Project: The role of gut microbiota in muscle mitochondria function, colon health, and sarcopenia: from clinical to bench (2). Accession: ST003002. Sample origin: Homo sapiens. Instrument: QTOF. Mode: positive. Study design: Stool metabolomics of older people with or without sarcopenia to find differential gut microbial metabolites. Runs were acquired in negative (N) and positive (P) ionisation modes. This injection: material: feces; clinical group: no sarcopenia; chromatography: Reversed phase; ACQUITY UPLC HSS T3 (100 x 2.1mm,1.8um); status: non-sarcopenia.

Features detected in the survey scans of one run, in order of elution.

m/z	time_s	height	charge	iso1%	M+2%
365.193	321	5.8e2	-	-	-
307.189	322	6.5e2	-	-	-
448.305	322	3.3e2	-	-	-
222.147	323	5.2e2	-	-	-
291.197	324	5.2e2	-	-	-
193.122	324	4.8e2	-	-	-
327.216	324	4.6e2	-	-	-
276.158	324	4.1e2	-	-	-
99.980	324	2.9e2	-	-	-
216.196	324	6.7e2	-	-	-
313.162	325	4.9e2	-	-	-
309.167	325	2.7e2	-	-	-
300.216	325	3.5e2	-	-	-
269.174	325	2.9e2	-	-	-
311.125	326	4.5e2	-	-	-
187.064	326	3.0e2	-	-	-
267.195	327	6.9e2	-	-	-
349.198	327	6.2e2	-	-	-
312.217	327	3.3e2	-	-	-
378.248	327	2.8e2	-	-	-
94.041	328	4.8e2	-	-	-
255.159	328	4.6e2	-	-	-
109.101	328	3.3e2	-	-	-
383.203	328	2.7e2	-	-	-
375.180	329	8.6e2	-	-	-
177.091	329	5.7e2	-	-	-
413.135	329	4.8e2	-	-	-
334.295	329	4.1e2	-	-	-
339.177	330	3.5e2	-	-	-
407.279	330	3.1e2	-	-	-
429.262	330	4.6e2	-	-	-
347.159	330	4.3e2	-	-	-
273.076	331	7.3e2	-	-	-
296.125	331	3.8e2	-	-	-
213.149	331	8.6e2	-	-	-
272.128	331	6.1e2	-	-	-
296.155	331	5.8e2	-	-	-
239.164	331	5.7e2	-	-	-
353.229	331	5.5e2	-	-	-
95.049	332	4.0e2	-	-	-
109.101	332	3.4e2	-	-	-
130.160	333	2.9e2	-	-	-
82.998	333	2.8e2	-	-	-
434.256	333	3.6e2	-	-	-
371.158	334	4.2e2	-	-	-
104.993	334	4.0e2	-	-	-
309.168	334	2.7e2	-	-	-
317.149	335	4.8e2	-	-	-
251.125	335	3.8e2	-	-	-
241.104	335	3.6e2	-	-	-
346.259	336	5.3e2	-	-	-
211.133	336	4.9e2	-	-	-
253.141	336	3.3e2	-	-	-
265.141	336	2.5e2	-	-	-
377.230	336	1.1e3	-	-	-
293.211	336	5.4e2	-	-	-
411.271	336	3.1e2	-	-	-
275.201	336	3.0e2	-	-	-
264.232	337	6.0e2	-	-	-
283.190	337	5.6e2	-	-	-
319.227	337	5.1e2	-	-	-
301.218	337	4.1e2	-	-	-
338.967	337	4.0e2	-	-	-
99.980	337	2.9e2	-	-	-
321.167	338	3.0e2	-	-	-
285.206	338	2.8e2	-	-	-
130.023	338	8.9e2	-	-	-
349.176	338	6.3e2	-	-	-
428.270	338	5.5e2	-	-	-
311.221	338	4.9e2	-	-	-
93.057	338	3.7e2	-	-	-
378.248	338	3.6e2	-	-	-
113.060	339	3.0e2	-	-	-
716.319	340	4.5e2	-	-	-
307.151	340	6.9e2	-	-	-
422.309	340	2.6e2	-	-	-
207.138	341	8.3e2	-	-	-
379.295	341	8.0e2	-	-	-
233.153	342	3.4e2	-	-	-
187.064	342	2.4e2	-	-	-
249.146	343	6.7e2	-	-	-
337.162	343	2.9e2	-	-	-
265.179	343	8.3e2	-	-	-
300.216	343	4.2e2	-	-	-
99.044	343	3.1e2	-	-	-
277.143	344	6.3e2	-	-	-
204.099	344	7.7e2	-	-	-
315.133	344	4.6e2	-	-	-
155.070	344	4.0e2	-	-	-
339.177	344	2.9e2	-	-	-
347.160	345	4.2e2	-	-	-
373.272	345	4.0e2	-	-	-
274.144	345	5.4e2	-	-	-
272.129	345	4.3e2	-	-	-
365.171	346	3.3e2	-	-	-
130.160	346	3.3e2	-	-	-
355.245	347	9.9e2	-	-	-
297.242	347	3.2e2	-	-	-
323.183	348	8.3e2	-	-	-
227.165	348	7.1e2	-	-	-
209.154	348	7.1e2	-	-	-
251.125	348	3.7e2	-	-	-
409.256	349	7.8e2	-	-	-
221.154	349	7.9e2	-	-	-
321.167	349	7.4e2	-	-	-
233.153	349	3.7e2	-	-	-
359.111	350	4.5e2	-	-	-
157.975	350	3.4e2	-	-	-
333.243	351	2.8e2	-	-	-
193.122	351	3.9e2	-	-	-
277.216	353	5.5e2	-	-	-
109.101	353	5.3e2	-	-	-
173.117	353	5.2e2	-	-	-
369.202	353	6.1e2	-	-	-
313.237	353	4.0e2	-	-	-
455.297	353	3.9e2	-	-	-
341.193	354	4.5e2	-	-	-
149.133	354	3.8e2	-	-	-
93.070	354	3.6e2	-	-	-
369.133	354	4.9e2	-	-	-
225.185	354	3.9e2	-	-	-
104.993	354	2.5e2	-	-	-
378.248	355	3.1e2	-	-	-
281.173	355	6.0e2	-	-	-
607.311	356	1.2e3	1	39	-
629.293	356	7.5e2	-	-	-
338.967	356	3.1e2	-	-	-
155.107	357	5.9e2	-	-	-
293.172	357	2.9e2	-	-	-
214.180	358	3.5e2	-	-	-
347.183	358	3.0e2	-	-	-
305.173	359	9.6e2	-	-	-
371.149	359	4.2e2	-	-	-
247.169	359	7.1e2	-	-	-
255.113	359	7.1e2	-	-	-
425.251	359	2.7e2	-	-	-
331.164	360	9.7e2	-	-	-
155.070	360	4.6e2	-	-	-
259.096	360	5.0e2	-	-	-
318.227	360	4.7e2	-	-	-
416.352	361	6.4e2	-	-	-
336.236	361	2.9e2	-	-	-
99.044	361	2.9e2	-	-	-
488.298	361	3.1e2	-	-	-
466.315	362	7.2e2	-	-	-
272.129	363	4.7e2	-	-	-
390.191	363	3.0e2	-	-	-
296.126	364	6.0e2	-	-	-
112.076	364	3.9e2	-	-	-
381.095	365	7.9e2	-	-	-
235.169	366	9.3e2	-	-	-
317.247	366	5.0e2	-	-	-
195.138	366	8.4e2	-	-	-
335.257	366	4.4e2	-	-	-
469.256	366	4.1e2	-	-	-
157.975	366	3.1e2	-	-	-
253.180	366	2.9e2	-	-	-
326.233	367	4.3e2	-	-	-
301.155	367	5.4e2	-	-	-
295.189	367	4.1e2	-	-	-
127.075	367	2.4e2	-	-	-
94.041	368	3.3e2	-	-	-
225.148	368	3.6e2	-	-	-
363.190	369	4.7e2	-	-	-
293.173	370	3.1e2	-	-	-
253.179	370	4.0e2	-	-	-
300.159	370	3.1e2	-	-	-
360.237	370	3.0e2	-	-	-
222.170	373	8.8e2	-	-	-
467.261	373	5.4e2	-	-	-
333.181	373	5.3e2	-	-	-
409.256	373	3.4e2	-	-	-
311.221	374	6.4e2	-	-	-
89.060	374	6.1e2	-	-	-
287.135	374	3.8e2	-	-	-
419.133	375	3.7e2	-	-	-
305.173	375	3.7e2	-	-	-
145.123	375	3.1e2	-	-	-
317.127	376	6.9e2	-	-	-
250.112	376	5.1e2	-	-	-
209.154	377	3.7e2	-	-	-
288.160	377	9.8e2	-	-	-
157.974	377	3.0e2	-	-	-
321.168	378	4.0e2	-	-	-
158.997	378	3.4e2	-	-	-
221.154	378	4.6e2	-	-	-
449.250	379	7.0e2	-	-	-
424.305	379	6.6e2	-	-	-
281.173	379	4.1e2	-	-	-
211.133	380	3.6e2	-	-	-
279.157	380	2.3e2	-	-	-
230.248	380	9.1e2	-	-	-
195.137	380	4.8e2	-	-	-
260.258	380	3.7e2	-	-	-
253.178	380	3.4e2	-	-	-
227.164	381	2.8e2	-	-	-
406.352	385	6.5e2	-	-	-
367.208	385	3.3e2	-	-	-
262.982	385	2.8e2	-	-	-
351.213	386	8.9e2	-	-	-
